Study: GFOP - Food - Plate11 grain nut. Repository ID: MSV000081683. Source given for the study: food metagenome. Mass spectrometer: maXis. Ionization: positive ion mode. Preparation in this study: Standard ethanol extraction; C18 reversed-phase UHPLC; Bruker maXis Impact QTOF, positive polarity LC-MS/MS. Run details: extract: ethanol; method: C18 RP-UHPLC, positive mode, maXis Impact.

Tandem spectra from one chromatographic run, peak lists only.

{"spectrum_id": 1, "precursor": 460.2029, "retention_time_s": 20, "m_z": [72.0817, 116.0715, 118.0862, 119.0885, 120.0653, 127.0398, 150.0557, 168.0660, 211.0715, 247.0901], "intensity": [2213, 1976, 9999, 713, 383, 513, 781, 401, 437, 244]}

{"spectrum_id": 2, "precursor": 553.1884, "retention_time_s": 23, "m_z": [136.0616, 152.0569, 165.0654, 211.0715, 212.0744, 268.1036], "intensity": [976, 1152, 347, 9999, 1185, 737]}

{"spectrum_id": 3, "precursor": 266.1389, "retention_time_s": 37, "m_z": [133.0267, 135.0452, 136.0611, 145.0282, 163.0381, 164.0439, 177.0546, 178.0614, 207.0660, 208.0688], "intensity": [829, 1213, 1152, 946, 8979, 994, 3364, 566, 9999, 1032]}

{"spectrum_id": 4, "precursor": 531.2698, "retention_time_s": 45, "m_z": [163.0402, 207.0652, 208.0684, 221.0810, 222.0863, 264.1236, 266.1389, 267.1416, 280.1558, 285.1840], "intensity": [283, 9999, 1372, 1953, 289, 375, 3530, 578, 375, 375]}

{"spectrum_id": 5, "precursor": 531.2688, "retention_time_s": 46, "m_z": [163.0391, 177.0565, 207.0651, 208.0681, 221.0793, 266.1390, 267.1412, 280.1593], "intensity": [426, 247, 9999, 760, 1150, 4963, 820, 366]}

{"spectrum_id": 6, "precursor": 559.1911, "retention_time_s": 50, "m_z": [132.0808, 144.0816, 146.0599, 159.0909, 163.0393, 188.0707, 189.0738, 190.0755, 205.0970, 206.0994], "intensity": [211, 246, 1053, 231, 250, 9999, 1393, 118, 3227, 393]}

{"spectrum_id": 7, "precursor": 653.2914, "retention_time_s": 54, "m_z": [146.0624, 188.0706, 189.0745, 205.0972, 207.1019, 225.1123, 233.1202, 251.1277, 269.1378, 270.1428], "intensity": [734, 9999, 1121, 2990, 3549, 1322, 565, 1899, 3820, 825]}

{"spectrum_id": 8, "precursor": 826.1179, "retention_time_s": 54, "m_z": [146.0583, 188.0709, 189.0738, 205.0970, 206.1012, 622.0292, 623.0328, 624.0333], "intensity": [127, 2727, 324, 1446, 221, 9999, 1667, 236]}

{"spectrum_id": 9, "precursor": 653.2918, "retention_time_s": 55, "m_z": [147.0778, 173.0596, 188.0707, 189.0735, 205.0974, 206.0998, 207.1027, 233.1187, 251.1287, 269.1384], "intensity": [689, 747, 9999, 930, 3427, 642, 2489, 666, 2221, 4421]}

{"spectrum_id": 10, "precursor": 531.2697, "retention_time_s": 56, "m_z": [163.0398, 207.0652, 208.0682, 209.0690, 221.0820, 222.0850, 266.1390, 267.1400, 268.1448, 280.1527], "intensity": [338, 9999, 1359, 129, 1319, 234, 4306, 605, 116, 297]}

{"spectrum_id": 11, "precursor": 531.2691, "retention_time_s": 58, "m_z": [86.0958, 163.0377, 177.0559, 207.0655, 208.0693, 221.0809, 222.0861, 266.1388, 267.1419, 280.1537], "intensity": [120, 271, 140, 9999, 1158, 1545, 219, 5253, 641, 212]}

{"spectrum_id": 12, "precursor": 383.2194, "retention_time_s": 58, "m_z": [163.0372, 164.0459, 207.0661, 208.0690, 266.1383], "intensity": [1000, 186, 9999, 1423, 2223]}

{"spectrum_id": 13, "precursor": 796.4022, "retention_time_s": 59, "m_z": [86.0975, 163.0408, 207.0653, 208.0688, 221.0807, 266.1393, 267.1440, 268.1422, 280.1515, 281.1572], "intensity": [188, 181, 5400, 413, 715, 9999, 1285, 276, 1822, 255]}

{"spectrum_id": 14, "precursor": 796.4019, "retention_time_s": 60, "m_z": [163.0382, 207.0652, 208.0676, 221.0806, 222.0867, 266.1389, 267.1409, 268.1498, 280.1539, 281.1572], "intensity": [236, 4956, 770, 1299, 274, 9999, 1377, 269, 1615, 327]}

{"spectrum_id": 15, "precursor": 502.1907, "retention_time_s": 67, "m_z": [119.0482, 147.0443, 148.0480, 163.0218, 208.0957, 279.0829, 309.0984, 370.1509, 371.1514], "intensity": [586, 9999, 1424, 269, 2065, 462, 345, 855, 341]}

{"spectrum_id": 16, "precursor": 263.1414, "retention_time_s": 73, "m_z": [89.0390, 117.0336, 135.0440, 145.0285, 163.0390, 164.0423, 207.0652, 208.0685], "intensity": [103, 393, 1545, 1218, 8910, 383, 9999, 375]}

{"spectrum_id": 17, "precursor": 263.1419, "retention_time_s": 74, "m_z": [89.0390, 117.0337, 135.0441, 145.0284, 163.0391, 164.0424, 207.0653, 208.0686], "intensity": [106, 473, 1589, 1328, 9208, 375, 9999, 389]}

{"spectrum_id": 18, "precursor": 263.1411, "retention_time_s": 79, "m_z": [89.0393, 117.0338, 135.0441, 145.0284, 163.0389, 164.0421, 207.0652, 208.0687], "intensity": [163, 493, 1892, 1478, 9999, 366, 9486, 380]}

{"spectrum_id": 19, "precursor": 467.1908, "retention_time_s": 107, "m_z": [123.0433, 177.0541, 287.0522, 287.1236, 449.1815, 467.1892], "intensity": [521, 413, 485, 603, 480, 9999]}

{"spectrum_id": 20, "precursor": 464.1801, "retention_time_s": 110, "m_z": [163.0377, 175.0767, 203.1079, 217.1208, 247.1333, 265.1443, 287.1302, 305.1390, 339.1145, 449.1806], "intensity": [3474, 2053, 2649, 4240, 4780, 9999, 2341, 2112, 3012, 3916]}

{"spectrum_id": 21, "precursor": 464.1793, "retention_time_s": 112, "m_z": [159.0809, 175.0764, 187.1102, 203.1043, 231.0676, 247.1323, 265.1465, 266.1419, 339.1118, 449.1797], "intensity": [2734, 3962, 3598, 4670, 2802, 9999, 8949, 2846, 7948, 7699]}

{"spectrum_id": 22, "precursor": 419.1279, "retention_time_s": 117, "m_z": [117.0300, 135.0406, 145.0291, 163.0392, 164.0434, 303.0934, 321.1025, 339.1128, 340.1110, 363.1104], "intensity": [577, 1736, 889, 9999, 2052, 569, 1715, 3745, 714, 822]}

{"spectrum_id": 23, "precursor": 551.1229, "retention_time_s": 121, "m_z": [135.0442, 145.0276, 163.0391, 164.0422, 231.0166, 273.0298, 393.0481, 405.0708, 411.0601, 429.0687], "intensity": [572, 503, 9999, 1081, 391, 576, 446, 411, 1415, 1548]}

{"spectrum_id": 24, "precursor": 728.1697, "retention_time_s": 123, "m_z": [163.0390, 164.0425, 355.1023, 359.0731, 374.0760, 377.0842, 378.0882, 411.0598, 429.0703, 585.1126], "intensity": [4626, 468, 583, 228, 612, 9999, 1235, 218, 281, 432]}

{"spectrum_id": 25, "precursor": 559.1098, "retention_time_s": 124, "m_z": [135.0421, 145.0287, 163.0401, 164.0411, 252.9783, 330.9929, 363.0012, 378.9899, 409.0216, 410.0308], "intensity": [453, 583, 9999, 887, 924, 539, 440, 1138, 1743, 583]}

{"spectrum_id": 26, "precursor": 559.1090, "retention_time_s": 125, "m_z": [145.0303, 163.0399, 164.0403, 252.9792, 373.0044, 378.9892, 391.0105, 409.0239, 410.0281, 427.0290], "intensity": [727, 9999, 1465, 405, 824, 619, 483, 1262, 480, 391]}

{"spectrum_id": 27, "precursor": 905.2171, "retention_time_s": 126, "m_z": [163.0391, 164.0412, 374.0758, 375.0789, 551.1229, 551.6252, 552.1251, 585.1142, 747.1443, 748.1476], "intensity": [9999, 724, 8388, 732, 6362, 3879, 1389, 1734, 3073, 924]}

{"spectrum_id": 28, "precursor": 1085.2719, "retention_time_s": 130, "m_z": [163.0388, 374.0766, 377.0845, 378.0878, 379.0898, 551.1228, 551.6252, 552.1241, 552.6287, 747.1441], "intensity": [1802, 2185, 9999, 1765, 274, 2673, 1742, 640, 248, 547]}

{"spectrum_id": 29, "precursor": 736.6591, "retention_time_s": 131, "m_z": [163.0387, 164.0425, 377.0847, 378.0887, 378.9846, 379.0896, 380.0938, 409.0205, 410.0195, 571.0536], "intensity": [9999, 787, 5717, 5722, 501, 5795, 1312, 2025, 454, 392]}

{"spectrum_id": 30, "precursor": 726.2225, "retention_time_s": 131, "m_z": [163.0391, 164.0423, 355.1024, 374.0762, 377.0846, 378.0875, 411.0593, 429.0690, 551.1220, 585.1147], "intensity": [9999, 832, 1276, 1399, 9701, 462, 453, 560, 423, 702]}

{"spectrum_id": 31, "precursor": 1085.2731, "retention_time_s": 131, "m_z": [163.0387, 374.0759, 377.0844, 378.0873, 379.0909, 551.1228, 551.6253, 552.1251, 585.1127, 747.1434], "intensity": [1766, 2167, 9999, 1442, 264, 2832, 1618, 582, 353, 568]}

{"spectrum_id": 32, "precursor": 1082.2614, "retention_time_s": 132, "m_z": [163.0389, 374.0760, 375.0793, 377.0845, 378.0877, 551.1238, 551.6256, 552.1263, 585.1126, 747.1454], "intensity": [1909, 2495, 288, 9999, 1457, 3916, 1791, 827, 390, 662]}

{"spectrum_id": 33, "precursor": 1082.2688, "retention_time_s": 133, "m_z": [163.0391, 374.0759, 375.0783, 377.0848, 378.0879, 551.1235, 551.6251, 552.1267, 585.1119, 747.1461], "intensity": [2120, 2397, 257, 9999, 1374, 3359, 1776, 773, 353, 731]}

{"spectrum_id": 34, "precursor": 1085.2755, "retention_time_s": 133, "m_z": [163.0393, 374.0766, 377.0850, 378.0882, 379.0917, 551.1237, 551.6242, 552.1285, 585.1125, 747.1441], "intensity": [1944, 2351, 9999, 1677, 288, 3105, 1571, 624, 292, 580]}

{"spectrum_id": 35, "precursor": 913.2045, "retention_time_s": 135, "m_z": [163.0385, 164.0418, 355.1039, 377.0875, 409.0247, 410.0325, 559.1014, 571.0518, 763.1175, 764.1168], "intensity": [9999, 861, 1047, 637, 1932, 485, 504, 490, 3195, 955]}

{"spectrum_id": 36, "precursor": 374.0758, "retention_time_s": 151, "m_z": [117.0350, 135.0443, 145.0291, 163.0396, 164.0423, 237.0073, 249.0272, 255.0172, 267.0362, 273.0285], "intensity": [654, 1583, 1025, 9999, 974, 712, 705, 1360, 501, 1634]}

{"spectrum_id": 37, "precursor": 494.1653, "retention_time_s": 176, "m_z": [150.0552, 151.0568, 152.0698, 163.0395, 164.0435, 167.0815, 168.0649, 170.0824, 325.0914, 494.1652], "intensity": [9999, 959, 2654, 6054, 429, 638, 2459, 2062, 756, 369]}

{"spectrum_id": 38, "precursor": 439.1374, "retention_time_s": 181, "m_z": [97.0401, 135.0464, 137.0606, 145.0281, 163.0394, 164.0442, 237.0076, 307.0781, 325.0919, 326.1002], "intensity": [1858, 600, 634, 589, 9999, 790, 474, 458, 2130, 460]}

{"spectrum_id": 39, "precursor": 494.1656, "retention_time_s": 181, "m_z": [108.0816, 124.0750, 134.0601, 136.0753, 152.0698, 153.0750, 163.0387, 170.0826, 181.0496, 325.0946], "intensity": [1337, 923, 1509, 1090, 8188, 746, 9999, 3437, 826, 2420]}

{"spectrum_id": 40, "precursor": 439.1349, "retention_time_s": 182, "m_z": [97.0395, 115.0502, 135.0459, 137.0598, 145.0264, 163.0389, 164.0435, 237.0070, 325.0917, 326.0910], "intensity": [1931, 358, 336, 409, 388, 9999, 1173, 390, 1367, 372]}

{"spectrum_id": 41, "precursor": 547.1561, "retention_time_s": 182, "m_z": [145.0294, 163.0389, 164.0418, 165.0659, 211.0719, 239.0549, 245.0654, 367.1135, 385.1235, 386.1256], "intensity": [717, 9999, 1207, 2068, 1285, 545, 477, 538, 2539, 595]}

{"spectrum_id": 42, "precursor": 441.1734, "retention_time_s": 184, "m_z": [97.0417, 135.0459, 163.0383, 164.0426, 185.0410, 237.0065, 255.0168, 279.1210, 325.0947, 441.1734], "intensity": [361, 268, 3108, 322, 224, 551, 409, 254, 356, 9999]}

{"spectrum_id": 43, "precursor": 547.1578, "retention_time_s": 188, "m_z": [145.0236, 163.0391, 164.0441, 165.0671, 211.0693, 230.1332, 293.1357, 367.1124, 385.1252, 386.1280], "intensity": [615, 9999, 1337, 1454, 1272, 528, 1406, 873, 2174, 1119]}

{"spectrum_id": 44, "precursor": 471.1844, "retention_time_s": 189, "m_z": [148.0533, 152.0547, 160.0728, 163.0389, 178.0862, 281.0486, 443.0898, 471.1838], "intensity": [416, 538, 995, 1933, 1390, 543, 574, 9999]}

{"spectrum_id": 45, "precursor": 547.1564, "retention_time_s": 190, "m_z": [106.0293, 135.0438, 163.0389, 164.0423, 165.0657, 211.0707, 293.1356, 367.1136, 385.1246, 529.1432], "intensity": [655, 475, 9999, 1208, 1647, 1039, 884, 870, 1516, 486]}

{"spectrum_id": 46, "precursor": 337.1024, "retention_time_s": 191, "m_z": [91.0532, 119.0496, 129.1028, 135.0430, 139.0406, 145.0292, 147.0440, 148.0458, 163.0395, 181.0479], "intensity": [310, 1565, 356, 456, 332, 448, 9999, 432, 3161, 402]}

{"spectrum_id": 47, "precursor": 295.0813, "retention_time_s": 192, "m_z": [107.0444, 117.0325, 135.0435, 136.0449, 145.0276, 146.0320, 163.0392, 164.0422, 165.0440, 295.0809], "intensity": [147, 1078, 2817, 180, 1706, 156, 9999, 862, 141, 280]}

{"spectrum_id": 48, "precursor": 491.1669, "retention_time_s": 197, "m_z": [106.0292, 124.0390, 149.0713, 150.0551, 163.0389, 164.0427, 167.0819, 168.0809, 307.0809, 325.0956], "intensity": [1169, 631, 1295, 4167, 9999, 1164, 8505, 767, 633, 962]}

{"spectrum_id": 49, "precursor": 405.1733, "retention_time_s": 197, "m_z": [86.0955, 97.0255, 112.0510, 120.0801, 163.0393, 164.0402, 295.0811, 307.1027, 371.2199, 405.1718], "intensity": [400, 346, 921, 324, 4655, 688, 1230, 586, 306, 9999]}

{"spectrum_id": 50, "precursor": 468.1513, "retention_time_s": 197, "m_z": [114.0553, 135.0455, 163.0392, 164.0425, 211.0638, 232.0698, 279.0984, 307.1092, 391.1046, 421.1412], "intensity": [804, 638, 9999, 1011, 658, 1144, 794, 2383, 603, 1504]}

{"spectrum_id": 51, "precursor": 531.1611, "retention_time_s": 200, "m_z": [106.0289, 135.0527, 145.0279, 163.0391, 164.0425, 177.0663, 195.0756, 229.0697, 351.1201, 369.1289], "intensity": [946, 1059, 530, 9999, 1216, 5082, 560, 735, 682, 1716]}

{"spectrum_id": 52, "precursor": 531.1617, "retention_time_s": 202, "m_z": [106.0291, 135.0547, 163.0392, 164.0426, 177.0655, 178.0713, 195.0766, 229.0706, 351.1187, 369.1289], "intensity": [1075, 1503, 9999, 864, 4409, 578, 669, 969, 518, 1498]}

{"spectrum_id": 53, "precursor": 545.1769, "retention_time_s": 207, "m_z": [106.0292, 135.0443, 145.0283, 163.0390, 164.0413, 191.0817, 365.1355, 383.1453, 384.1494, 399.1153], "intensity": [3447, 640, 700, 9999, 938, 2307, 1069, 2296, 476, 530]}

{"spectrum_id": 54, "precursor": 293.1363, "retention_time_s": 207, "m_z": [135.0446, 145.0274, 158.9969, 162.0366, 163.0394, 164.0434, 173.0128, 189.0105, 293.1349], "intensity": [1064, 688, 630, 468, 3322, 445, 503, 456, 9999]}

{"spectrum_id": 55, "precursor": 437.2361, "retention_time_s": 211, "m_z": [118.0370, 124.0396, 145.0243, 151.0393, 163.0394, 164.0451, 165.0443, 265.0678, 311.0376, 437.2358], "intensity": [213, 205, 247, 1896, 3042, 453, 267, 198, 240, 9999]}

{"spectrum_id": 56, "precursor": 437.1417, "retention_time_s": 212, "m_z": [120.0814, 145.0293, 151.0375, 163.0383, 164.0393, 279.1723, 347.0755, 437.1416], "intensity": [676, 406, 831, 3982, 508, 358, 438, 9999]}

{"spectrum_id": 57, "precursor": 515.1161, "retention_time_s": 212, "m_z": [131.0500, 163.0400, 239.1398, 267.1400, 268.1403, 285.1483, 286.1516, 287.1559, 331.1550, 515.1136], "intensity": [1553, 4160, 1387, 1608, 2076, 5908, 9999, 1391, 1433, 3518]}

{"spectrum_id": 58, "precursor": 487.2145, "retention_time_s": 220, "m_z": [86.0975, 109.1039, 135.1173, 163.0392, 219.0141, 329.1216, 335.0912, 389.1497, 485.1970, 487.2141], "intensity": [96, 166, 204, 1222, 146, 93, 282, 106, 489, 9999]}

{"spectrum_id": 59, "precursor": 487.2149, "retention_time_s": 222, "m_z": [135.0448, 145.0309, 163.0389, 164.0401, 252.0876, 333.0766, 335.0967, 449.1437, 485.1977, 487.2152], "intensity": [308, 315, 4868, 381, 208, 299, 299, 228, 1871, 9999]}

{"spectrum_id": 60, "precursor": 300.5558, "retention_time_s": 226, "m_z": [117.0339, 135.0451, 145.0295, 163.0393, 172.0393, 187.0263, 222.0063, 237.0056, 240.0200, 249.0269], "intensity": [1504, 3264, 1645, 9999, 1008, 1081, 2451, 1444, 1302, 1323]}

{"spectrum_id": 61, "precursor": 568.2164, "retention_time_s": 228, "m_z": [163.0391, 207.0654, 208.0684, 209.0723, 211.0963, 230.0417, 404.0959, 509.1461, 566.1268, 568.2176], "intensity": [542, 9999, 1207, 117, 150, 210, 145, 293, 652, 2257]}

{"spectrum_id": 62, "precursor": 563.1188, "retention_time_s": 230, "m_z": [145.0287, 146.0611, 163.0390, 164.0430, 172.0386, 207.0668, 230.0428, 337.0914, 359.0746, 384.0406], "intensity": [570, 575, 9999, 1041, 741, 630, 655, 1446, 1146, 474]}

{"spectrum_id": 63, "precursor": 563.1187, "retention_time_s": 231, "m_z": [145.0281, 146.0585, 163.0392, 164.0431, 172.0397, 192.0646, 230.0429, 337.0919, 359.0732, 384.0388], "intensity": [413, 389, 9999, 862, 770, 649, 803, 1065, 1099, 388]}

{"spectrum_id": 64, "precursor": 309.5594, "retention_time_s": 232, "m_z": [117.0343, 135.0442, 145.0299, 163.0392, 164.0425, 203.9955, 222.0060, 236.9989, 238.0391, 240.0181], "intensity": [806, 4414, 1846, 9999, 691, 2668, 6371, 683, 1057, 3093]}

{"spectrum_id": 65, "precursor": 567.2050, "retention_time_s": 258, "m_z": [135.0447, 145.0280, 157.1016, 163.0389, 164.0425, 187.1481, 207.0667, 215.1433, 325.0903, 567.2043], "intensity": [544, 708, 409, 9999, 1123, 936, 423, 2210, 486, 6655]}

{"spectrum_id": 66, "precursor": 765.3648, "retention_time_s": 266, "m_z": [163.0402, 699.8120, 708.8210, 709.3187, 751.3625, 751.8684, 752.3635, 756.3618, 757.3660, 765.3636], "intensity": [1944, 1189, 2090, 2566, 1498, 2832, 1770, 1857, 1149, 9999]}

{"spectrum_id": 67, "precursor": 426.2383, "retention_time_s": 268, "m_z": [86.0986, 120.0807, 121.0840, 163.0367, 166.0863, 233.1668, 234.1732, 267.1532, 279.1690, 379.0108], "intensity": [1188, 9999, 1362, 538, 541, 1992, 385, 792, 562, 345]}

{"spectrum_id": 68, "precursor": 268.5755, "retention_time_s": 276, "m_z": [117.0327, 135.0435, 136.0461, 145.0286, 163.0388, 164.0412, 179.0691, 195.0564, 207.0655, 208.0668], "intensity": [535, 2259, 364, 1266, 9999, 1327, 1182, 714, 8437, 1246]}

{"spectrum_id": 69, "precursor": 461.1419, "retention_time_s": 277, "m_z": [120.0806, 135.0443, 145.0238, 163.0394, 164.0427, 219.0989, 273.0248, 281.0984, 299.1120, 461.1364], "intensity": [1012, 1072, 1102, 9999, 745, 640, 655, 521, 2025, 2754]}

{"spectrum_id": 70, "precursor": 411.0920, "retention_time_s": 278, "m_z": [135.0450, 163.0394, 175.0777, 176.0834, 177.0849, 190.0638, 205.0827, 207.1013, 208.1025, 320.1262], "intensity": [1097, 6528, 770, 9999, 1527, 770, 1266, 9936, 1260, 1847]}

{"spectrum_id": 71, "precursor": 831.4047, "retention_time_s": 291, "m_z": [163.0387, 164.0434, 261.2205, 279.2315, 435.2751, 453.2850, 573.4871, 575.5045, 576.5052, 651.3315], "intensity": [9999, 1219, 1050, 3706, 1165, 2477, 3413, 9931, 2096, 1154]}

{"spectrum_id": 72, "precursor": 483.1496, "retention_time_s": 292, "m_z": [131.0491, 135.0443, 159.0293, 163.0399, 189.0910, 217.0860, 235.0962, 236.0995, 255.2082, 319.2291], "intensity": [2578, 944, 832, 9999, 1240, 2622, 4807, 1042, 715, 839]}

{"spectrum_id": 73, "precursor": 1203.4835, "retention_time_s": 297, "m_z": [621.1794, 622.1813, 817.2990, 1007.3616, 1056.4104, 1175.4824, 1176.4907, 1185.4738, 1186.4755, 1203.4799], "intensity": [1058, 519, 746, 556, 630, 1079, 528, 1706, 1103, 9999]}

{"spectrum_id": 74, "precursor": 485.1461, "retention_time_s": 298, "m_z": [131.0493, 135.0398, 145.0294, 162.9996, 163.0402, 164.0424], "intensity": [1555, 393, 1274, 325, 9999, 1302]}

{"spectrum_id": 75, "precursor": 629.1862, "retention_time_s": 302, "m_z": [145.0287, 163.0397, 164.0437, 177.0905, 181.0487, 219.1010, 307.0829, 411.0902, 412.1013, 497.1250], "intensity": [544, 9999, 1379, 574, 519, 1128, 525, 1837, 798, 725]}

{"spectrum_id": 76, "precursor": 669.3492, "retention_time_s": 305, "m_z": [109.1002, 157.0500, 163.0396, 164.0415, 243.2119, 261.2270, 279.2300, 540.0103, 622.0285, 623.0275], "intensity": [457, 358, 5195, 939, 496, 815, 949, 379, 9999, 1537]}

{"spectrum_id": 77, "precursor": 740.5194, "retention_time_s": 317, "m_z": [95.0874, 109.1004, 163.0371, 263.2402, 306.2834, 337.2715, 597.4816, 599.5052, 600.5065, 601.5114], "intensity": [494, 627, 689, 713, 570, 622, 480, 9999, 5165, 1368]}

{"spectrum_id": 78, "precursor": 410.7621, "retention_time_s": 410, "m_z": [86.0967, 125.0001, 163.0166, 184.0700, 216.9815, 319.1993, 337.2059, 338.2124, 339.2076, 355.2197], "intensity": [521, 885, 978, 585, 633, 1545, 9999, 2358, 686, 1196]}

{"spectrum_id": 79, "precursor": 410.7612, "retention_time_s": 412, "m_z": [86.0983, 125.0003, 133.0646, 163.0147, 216.9800, 319.1976, 320.1958, 337.2055, 338.2052, 355.2140], "intensity": [531, 838, 3715, 1443, 531, 1136, 477, 9999, 1849, 1626]}

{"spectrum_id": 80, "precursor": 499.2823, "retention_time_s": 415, "m_z": [124.9996, 184.0733, 185.0747, 195.0032, 308.2947, 308.9451, 309.2962, 313.2732, 364.9731, 462.2303], "intensity": [379, 9999, 731, 5561, 3603, 288, 952, 349, 246, 684]}

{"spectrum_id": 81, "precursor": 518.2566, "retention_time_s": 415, "m_z": [104.1059, 172.9491, 184.0732, 190.9635, 308.2974, 364.2596, 444.2165, 462.2307, 463.2327, 518.2572], "intensity": [785, 862, 5810, 785, 1723, 1064, 2179, 9999, 2214, 3298]}

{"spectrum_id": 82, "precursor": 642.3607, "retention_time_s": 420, "m_z": [140.0690, 152.0708, 188.0925, 206.1036, 294.0757, 339.2900, 340.2910, 540.3074, 558.3192, 559.3254], "intensity": [940, 770, 4506, 1345, 597, 9999, 2866, 680, 3066, 1117]}

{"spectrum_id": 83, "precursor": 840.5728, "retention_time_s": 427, "m_z": [146.9811, 339.2895, 485.2653, 486.2683, 544.3373, 545.3430, 546.3416, 575.5027, 576.5091, 577.5107], "intensity": [1710, 965, 5170, 1251, 9999, 2724, 449, 591, 1752, 1721]}

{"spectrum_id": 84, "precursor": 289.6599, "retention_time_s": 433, "m_z": [104.1070, 124.9989, 131.0013, 139.0308, 149.0135, 180.9576, 184.0720, 198.9650, 214.9400, 256.0046], "intensity": [6010, 3383, 3496, 2303, 2641, 2641, 9999, 2585, 3708, 5209]}

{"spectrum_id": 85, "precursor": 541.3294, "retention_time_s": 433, "m_z": [86.0952, 104.1073, 146.9819, 339.2891, 475.2133, 485.2647, 486.2675, 504.3465, 511.7914, 541.3286], "intensity": [512, 4199, 1584, 2355, 504, 9999, 1767, 1023, 500, 825]}

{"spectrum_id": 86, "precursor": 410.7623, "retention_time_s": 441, "m_z": [86.0959, 125.0005, 163.0143, 184.0747, 216.9809, 319.1947, 337.2048, 338.2095, 355.2176, 356.2202], "intensity": [643, 789, 994, 489, 532, 1543, 9999, 2088, 2118, 401]}

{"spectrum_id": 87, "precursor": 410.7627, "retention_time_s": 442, "m_z": [125.0012, 163.0156, 184.0745, 216.9822, 319.1935, 320.1955, 337.2053, 338.2096, 339.2172, 355.2157], "intensity": [587, 1334, 904, 405, 1485, 437, 9999, 1387, 410, 1894]}

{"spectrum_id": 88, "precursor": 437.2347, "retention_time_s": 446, "m_z": [95.0874, 140.0669, 154.9428, 190.9614, 298.9880, 316.9962, 337.1770, 338.1808, 393.2408, 437.2316], "intensity": [436, 937, 1495, 848, 450, 998, 9999, 3022, 483, 5961]}

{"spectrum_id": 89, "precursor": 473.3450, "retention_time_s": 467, "m_z": [164.0815, 193.0603, 194.0634, 210.0869, 211.0889, 337.2004, 351.2994, 473.3457], "intensity": [673, 1354, 137, 1747, 151, 162, 167, 9999]}

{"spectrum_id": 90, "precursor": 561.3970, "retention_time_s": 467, "m_z": [184.0755, 337.2037, 502.3316, 561.3962], "intensity": [495, 1747, 642, 9999]}

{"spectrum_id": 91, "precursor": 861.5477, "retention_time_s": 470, "m_z": [265.2546, 283.0191, 284.0216, 575.5079, 576.5068, 599.5040, 601.5208, 602.5240, 603.5262, 858.5195], "intensity": [524, 4836, 705, 513, 757, 502, 9999, 5048, 848, 1178]}

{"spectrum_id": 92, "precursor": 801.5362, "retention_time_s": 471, "m_z": [86.0967, 146.9813, 184.0744, 502.3316, 599.5037, 600.5077, 621.4844, 622.4869, 745.4783, 746.4809], "intensity": [1171, 9462, 889, 2832, 4121, 1504, 9999, 3098, 7602, 2788]}

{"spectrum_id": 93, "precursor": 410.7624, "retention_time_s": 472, "m_z": [86.0979, 125.0005, 163.0154, 184.0742, 198.9646, 319.1940, 335.1927, 337.2054, 338.2090, 355.2159], "intensity": [462, 972, 1031, 949, 408, 1819, 447, 9999, 2315, 1814]}

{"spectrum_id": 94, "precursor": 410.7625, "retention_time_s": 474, "m_z": [86.0967, 125.0001, 130.0495, 163.0149, 184.0726, 216.9802, 319.1966, 337.2054, 338.2087, 355.2155], "intensity": [426, 677, 752, 951, 672, 407, 1400, 9999, 1880, 1622]}

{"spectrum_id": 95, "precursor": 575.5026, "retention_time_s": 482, "m_z": [81.0706, 93.0709, 95.0865, 109.1006, 123.1169, 263.2368, 337.2075, 502.3262, 573.4841, 575.5049], "intensity": [1324, 958, 745, 1091, 1277, 1095, 1282, 931, 1261, 9999]}

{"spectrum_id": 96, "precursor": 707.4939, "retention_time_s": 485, "m_z": [133.0875, 184.0710, 247.2076, 291.2293, 707.4925], "intensity": [191, 189, 286, 288, 9999]}

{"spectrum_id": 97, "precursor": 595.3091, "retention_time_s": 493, "m_z": [419.2062, 493.2406, 507.2574, 521.2786, 595.3069], "intensity": [464, 1705, 837, 388, 9999]}

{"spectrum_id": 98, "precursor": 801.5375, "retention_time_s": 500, "m_z": [86.0975, 146.9818, 184.0730, 502.3309, 599.5042, 600.5069, 621.4863, 622.4895, 745.4782, 746.4816], "intensity": [930, 9828, 760, 1678, 4174, 1197, 9999, 2871, 9960, 2844]}

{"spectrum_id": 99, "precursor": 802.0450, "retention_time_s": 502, "m_z": [146.9816, 164.9922, 502.3315, 599.5038, 600.5055, 621.4858, 622.4896, 745.4788, 746.4777, 747.4850], "intensity": [9999, 835, 1535, 4282, 1267, 9706, 3391, 9013, 2832, 788]}

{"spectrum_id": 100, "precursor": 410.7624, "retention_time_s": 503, "m_z": [125.0009, 163.0158, 198.9673, 317.1827, 319.1956, 335.1900, 337.2055, 338.2096, 339.2177, 355.2173], "intensity": [1124, 1290, 798, 1235, 1594, 2005, 9999, 1985, 1269, 1623]}

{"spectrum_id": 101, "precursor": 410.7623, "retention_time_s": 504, "m_z": [124.9999, 163.0152, 216.9795, 317.1797, 319.1935, 335.1872, 337.2050, 338.2097, 339.2198, 355.2187], "intensity": [1080, 1266, 742, 1316, 1948, 2225, 9999, 1919, 1863, 2278]}

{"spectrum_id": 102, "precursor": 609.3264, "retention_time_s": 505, "m_z": [184.0725, 317.1369, 397.2260, 405.1862, 419.2039, 507.2589, 508.2601, 521.2725, 522.2807, 609.3249], "intensity": [139, 157, 276, 234, 285, 1118, 406, 752, 231, 9999]}

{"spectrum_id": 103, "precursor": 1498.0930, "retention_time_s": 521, "m_z": [184.0734, 185.0766, 756.5539, 782.5695, 783.5727, 784.5758, 785.5770], "intensity": [7704, 399, 173, 9999, 4416, 1089, 239]}

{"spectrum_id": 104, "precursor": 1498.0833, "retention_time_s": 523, "m_z": [184.0735, 185.0765, 756.5548, 782.5699, 783.5731, 784.5754, 785.5792], "intensity": [7851, 367, 191, 9999, 4626, 1169, 227]}

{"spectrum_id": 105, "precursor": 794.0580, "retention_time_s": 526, "m_z": [146.9826, 184.0729, 185.0768, 599.5014, 621.4821, 622.4849, 745.4803, 746.4857, 782.5703, 783.5654], "intensity": [1028, 9999, 1019, 567, 1175, 476, 1307, 517, 1134, 440]}

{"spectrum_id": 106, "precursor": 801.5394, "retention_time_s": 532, "m_z": [86.0969, 146.9821, 164.9922, 184.0734, 599.5054, 600.5081, 621.4863, 622.4881, 745.4791, 746.4824], "intensity": [902, 9999, 827, 1369, 3540, 1405, 9301, 2456, 7587, 2457]}

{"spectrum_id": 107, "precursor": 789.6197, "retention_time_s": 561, "m_z": [124.9996, 184.0735, 185.0768, 186.0781, 785.5870, 786.5924, 787.5958], "intensity": [234, 9999, 2131, 758, 297, 1092, 252]}

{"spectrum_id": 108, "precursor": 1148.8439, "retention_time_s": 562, "m_z": [146.9812, 184.0733, 597.4826, 721.4827, 758.5688, 759.5746, 760.5767, 780.5530, 781.5584, 782.5578], "intensity": [615, 9999, 671, 1603, 4814, 2312, 676, 6503, 2942, 662]}

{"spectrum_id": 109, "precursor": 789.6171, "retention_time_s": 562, "m_z": [124.9999, 184.0736, 185.0765, 186.0782, 785.5881, 786.5917, 787.5975], "intensity": [209, 9999, 2121, 759, 291, 1003, 259]}

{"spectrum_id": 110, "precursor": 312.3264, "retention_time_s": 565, "m_z": [88.0756, 312.3264], "intensity": [1329, 9999]}

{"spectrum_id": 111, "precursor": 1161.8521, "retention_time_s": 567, "m_z": [184.0731, 597.4835, 721.4786, 758.5716, 759.5707, 780.5516, 781.5551, 784.5853, 806.5694, 807.5717], "intensity": [9999, 748, 954, 2871, 1528, 4570, 1987, 1518, 2248, 1142]}

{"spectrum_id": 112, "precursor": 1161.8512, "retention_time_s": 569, "m_z": [184.0736, 721.4756, 758.5701, 759.5701, 780.5513, 781.5527, 784.5842, 785.5859, 806.5665, 807.5705], "intensity": [9999, 989, 2705, 1401, 4438, 1766, 1566, 969, 2037, 1014]}

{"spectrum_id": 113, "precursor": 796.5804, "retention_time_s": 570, "m_z": [146.9807, 184.0733, 185.0778, 478.3279, 502.3288, 504.3494, 623.4952, 747.4882, 784.5880, 796.5784], "intensity": [1062, 9999, 716, 524, 978, 597, 687, 782, 889, 604]}

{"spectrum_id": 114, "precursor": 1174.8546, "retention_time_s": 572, "m_z": [184.0732, 623.4995, 747.4946, 758.5718, 780.5499, 781.5498, 784.5845, 785.5883, 806.5673, 807.5699], "intensity": [9999, 790, 1143, 1914, 2430, 947, 3073, 1550, 4101, 2202]}

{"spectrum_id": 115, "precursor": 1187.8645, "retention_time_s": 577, "m_z": [146.9818, 184.0729, 623.4998, 747.4941, 748.5009, 784.5851, 785.5879, 806.5676, 807.5727, 808.5724], "intensity": [867, 9999, 985, 1937, 796, 5336, 2121, 7016, 2978, 745]}

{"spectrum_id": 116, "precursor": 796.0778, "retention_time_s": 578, "m_z": [146.9819, 184.0733, 185.0779, 502.3300, 504.3467, 601.5220, 623.4974, 747.4924, 784.5846, 785.5895], "intensity": [846, 9999, 787, 672, 403, 406, 792, 787, 1338, 579]}

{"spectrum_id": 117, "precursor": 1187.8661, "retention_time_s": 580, "m_z": [146.9813, 184.0738, 623.5025, 747.4936, 784.5867, 785.5920, 786.5911, 806.5676, 807.5713, 808.5710], "intensity": [797, 9999, 1003, 1736, 5620, 2348, 790, 6069, 3266, 749]}

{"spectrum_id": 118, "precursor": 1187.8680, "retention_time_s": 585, "m_z": [146.9823, 184.0734, 623.4995, 747.4938, 748.4924, 784.5853, 785.5912, 806.5672, 807.5681, 808.5734], "intensity": [934, 9999, 859, 1846, 740, 4982, 2270, 6596, 2842, 883]}
